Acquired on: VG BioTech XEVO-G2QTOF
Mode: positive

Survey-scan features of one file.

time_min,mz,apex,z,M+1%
11.09,468.389,2.9e2,-,-
11.09,621.277,2.6e2,-,-
11.10,378.330,6.4e2,-,-
11.10,710.211,5.9e2,-,-
11.10,361.242,4.2e2,-,-
11.10,355.279,2.9e2,-,-
11.10,503.327,5.0e2,1,44
11.10,415.274,2.9e2,-,-
11.10,746.581,2.8e2,-,-
11.10,659.511,5.9e2,-,-
11.10,575.401,3.0e2,-,-
11.10,142.099,2.9e2,-,-
11.10,616.492,2.8e2,-,-
11.10,703.545,5.8e2,-,-
11.10,723.459,3.8e2,-,-
11.11,591.394,5.5e2,-,-
11.11,619.447,3.7e2,-,-
11.11,637.411,3.2e2,-,-
11.11,415.288,5.0e2,-,-
11.11,422.390,3.3e2,-,-
11.11,592.391,3.6e2,-,-
11.11,528.437,2.6e2,-,-
11.11,459.306,6.3e2,1,30
11.11,723.471,3.9e2,-,-
11.11,378.337,3.3e2,-,-
11.11,710.228,2.9e2,-,-
11.12,531.386,5.0e2,1,43
11.12,619.433,4.7e2,-,-
11.12,187.126,4.6e2,-,-
11.12,271.189,4.2e2,-,-
11.12,273.166,5.9e2,-,-
11.12,378.326,3.0e2,-,-
11.12,102.091,3.0e2,-,-
11.12,130.159,2.9e2,-,-
11.12,391.281,5.1e2,-,-
11.12,102.127,3.6e2,-,-
11.12,636.423,3.2e2,-,-
11.12,575.414,3.7e2,1,55
11.12,680.443,2.7e2,1,37
11.13,795.271,3.0e2,-,-
